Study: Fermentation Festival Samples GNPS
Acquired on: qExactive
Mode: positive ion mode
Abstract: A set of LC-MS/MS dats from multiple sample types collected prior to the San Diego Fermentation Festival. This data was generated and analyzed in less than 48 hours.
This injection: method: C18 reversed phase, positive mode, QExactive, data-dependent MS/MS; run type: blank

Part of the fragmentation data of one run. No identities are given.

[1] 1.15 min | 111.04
111.081 100
111.044 40

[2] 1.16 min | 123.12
117.966 100
123.117 70
116.966 28
105.034 8
119.033 4

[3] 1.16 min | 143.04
120.024 100
114.965 17
102.013 14
125.096 11
116.967 11
118.963 10
117.966 10
113.964 9
101.950 7
119.961 5
140.982 3
125.060 3
107.086 2
132.978 2
101.060 2

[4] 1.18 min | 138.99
115.970 100
121.029 11
121.101 3
114.971 3

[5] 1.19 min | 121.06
115.970 100
105.070 5

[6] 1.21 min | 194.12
194.117 100
170.973 51
135.044 36
141.970 24
142.978 18
118.954 6
152.962 5
156.957 3
116.966 3
147.957 3
107.049 2
188.925 2
152.951 2
157.034 1

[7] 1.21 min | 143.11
120.024 100
114.965 18
125.096 14
116.966 14
143.106 12
113.964 12
102.013 11
117.966 11
118.963 9
101.950 8
132.976 8
119.961 4
107.086 3
137.970 3
140.983 3
125.059 3

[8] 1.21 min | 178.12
178.122 100
119.049 25
172.953 18
154.941 9
150.027 4

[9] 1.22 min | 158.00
125.003 100
106.992 73
158.003 5
111.969 4
102.092 2

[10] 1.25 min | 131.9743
122.019 100
113.964 56
131.974 12
104.009 3
121.966 2

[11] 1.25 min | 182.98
113.964 100
141.958 29
131.974 21
159.969 20
141.977 13
105.034 8
155.974 3
116.966 3
140.983 2
177.956 2
139.982 2
118.943 1
159.946 1
130.966 1
132.959 1

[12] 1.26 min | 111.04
111.081 100
111.044 47

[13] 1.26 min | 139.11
115.970 100
121.028 11
116.966 9
139.112 6
114.971 3
121.101 3

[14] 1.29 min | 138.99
115.970 100
121.029 11
121.101 3
114.971 2

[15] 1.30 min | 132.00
122.019 100
113.964 63
107.442 2
111.807 2

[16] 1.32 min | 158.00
125.003 100
106.992 69
158.004 5
111.969 4
102.092 2

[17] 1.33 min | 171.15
171.149 100
141.970 4
111.044 4
142.980 4
116.967 4
153.127 3
135.117 2
125.096 2
116.869 2
153.090 2
109.102 2
147.956 2
107.085 2

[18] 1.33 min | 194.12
194.117 100
170.973 55
135.044 39
141.970 32
142.978 18
152.963 3
188.924 3
156.958 3
107.049 3
147.957 3
118.954 3
116.966 2

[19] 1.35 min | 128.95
128.951 100
111.080 38
101.060 6
105.956 4
118.045 3

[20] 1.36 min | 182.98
113.964 100
141.959 30
131.974 25
159.969 19
141.977 13
105.034 8
139.982 3
140.983 3
116.966 3
155.975 2
132.959 2

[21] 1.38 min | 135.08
107.086 100
135.081 29
107.049 15
105.070 10
109.065 4
116.966 3
117.070 3

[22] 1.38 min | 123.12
117.966 100
123.117 85
116.966 42
105.034 30
100.024 16
118.035 6

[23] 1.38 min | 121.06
115.970 100
105.070 6
105.045 6
116.966 5

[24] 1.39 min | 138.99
115.970 100
121.029 11
114.971 3
121.101 2

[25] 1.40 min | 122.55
116.966 100
117.966 50
105.034 11
100.025 3
117.940 2
105.045 2

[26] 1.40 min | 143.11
120.024 100
114.966 17
102.013 12
143.107 12
117.966 10
116.966 10
125.096 9
118.963 7
113.964 7
101.951 7
119.961 6
140.982 3
107.086 3
132.976 2
137.971 2
119.951 2
119.970 2

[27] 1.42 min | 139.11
115.970 100
116.966 13
121.029 10
139.112 8
121.101 4
114.971 3
113.964 1

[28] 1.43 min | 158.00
125.003 100
106.992 80
111.969 7
158.003 4
102.092 3
129.979 1

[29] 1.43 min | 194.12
194.117 100
170.973 56
135.044 38
141.970 31
142.978 18
156.957 6
152.962 3
116.966 3
107.050 3
119.962 3
147.956 3
118.954 3
188.925 2
144.961 2
171.013 2
144.998 1

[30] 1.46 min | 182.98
113.964 100
141.959 27
131.974 20
159.969 19
141.977 15
105.034 6
155.974 3
140.982 3
116.966 3
139.982 3
177.956 3
117.966 2
109.101 1
130.966 1

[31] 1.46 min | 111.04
111.081 100
111.044 57

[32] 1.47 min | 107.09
105.070 100
105.045 16
100.992 7

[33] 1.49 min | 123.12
117.966 100
123.117 80
116.966 31
105.034 21

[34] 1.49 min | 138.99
115.970 100
121.029 10
114.971 3
121.101 2

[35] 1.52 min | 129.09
111.081 100
129.091 53
101.060 22
114.972 14
108.045 8

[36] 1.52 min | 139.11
115.970 100
116.966 13
121.029 9
139.111 7
114.971 3
121.101 2

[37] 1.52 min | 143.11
120.024 100
143.107 16
114.966 14
102.013 13
116.966 13
125.096 12
101.950 10
117.966 10
113.964 8
118.963 7
107.086 3
132.976 3
119.961 3
131.974 2
125.060 2
140.983 2

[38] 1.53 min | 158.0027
125.003 100
106.992 70
111.968 5
102.092 4
158.003 4
139.982 1

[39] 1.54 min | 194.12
194.117 100
170.973 53
135.044 38
141.970 27
142.978 19
118.954 6
156.958 3
107.049 3
188.925 3
147.957 3
116.966 2
152.963 2
119.103 1
139.898 1

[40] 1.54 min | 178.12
178.122 100
119.049 34
172.952 19
154.942 8
150.027 3

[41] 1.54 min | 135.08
107.086 100
135.080 29
107.050 17
116.966 4
109.065 4
119.086 4
105.070 4
119.060 2

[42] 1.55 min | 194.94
194.943 100
176.933 10
177.164 9
121.101 2
136.047 2
163.039 1
167.070 1
163.076 1
170.971 1

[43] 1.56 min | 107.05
107.049 100
105.070 81
105.045 9

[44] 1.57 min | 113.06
113.060 100
111.085 4

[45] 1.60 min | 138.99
115.970 100
121.028 11
121.101 3
114.971 3

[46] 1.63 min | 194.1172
194.117 100
170.973 49
135.044 32
141.970 24
142.978 16
107.050 4
156.957 3
152.962 2
116.966 2
119.963 2
123.983 1
147.957 1
119.920 1

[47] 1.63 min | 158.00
125.003 100
106.992 75
158.003 5
111.969 4
102.092 3

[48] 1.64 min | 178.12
178.122 100
119.049 24
172.952 21
154.941 4
154.969 2
136.931 2

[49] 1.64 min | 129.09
111.081 100
129.091 71
101.060 50
111.074 13

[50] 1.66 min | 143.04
120.024 100
102.013 17
114.966 17
117.966 14
116.966 13
125.096 13
113.964 9
132.976 8
101.950 8
118.963 7
119.961 4
107.086 3
111.088 2

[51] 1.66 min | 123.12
123.117 100
117.966 96
116.966 39
105.034 24
100.025 7
118.033 5

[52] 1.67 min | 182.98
113.964 100
141.959 29
131.974 24
141.978 16
159.969 15
105.034 8
155.975 4
116.966 4
140.982 3
139.982 3
177.956 2
117.966 1
148.977 1
130.967 1

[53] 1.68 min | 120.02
120.024 100
114.971 97
102.013 14
102.092 12

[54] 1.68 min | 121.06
115.970 100
105.071 5

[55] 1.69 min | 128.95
128.951 100
111.081 35
101.060 18
114.972 7

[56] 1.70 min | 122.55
116.966 100
117.966 52
105.034 4
100.025 2

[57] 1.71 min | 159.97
113.964 100
131.974 22
141.959 10
159.969 8

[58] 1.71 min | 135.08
107.086 100
135.080 22
107.049 19
105.070 8
116.966 3
119.086 2
126.151 2
111.841 2

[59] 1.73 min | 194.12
194.117 100
170.973 49
135.044 35
141.970 23
142.978 11
116.966 6
156.958 3
118.955 3
107.050 3
147.957 2
188.924 2

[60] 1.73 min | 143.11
120.024 100
114.965 15
143.107 13
116.966 13
101.950 12
125.096 10
102.013 10
117.966 9
119.961 7
113.964 7
107.086 4
132.975 3
118.963 3
137.970 2
125.060 2
119.951 2

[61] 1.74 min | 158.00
125.003 100
106.992 73
111.969 4
158.003 3
102.092 3

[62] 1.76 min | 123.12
117.966 100
123.117 75
116.966 26
105.034 17
100.025 4

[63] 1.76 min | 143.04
120.024 100
114.966 14
101.950 12
102.013 12
116.966 10
125.096 10
117.966 9
118.963 8
113.964 8
107.086 3
119.961 3
132.976 2
106.055 2
125.060 2
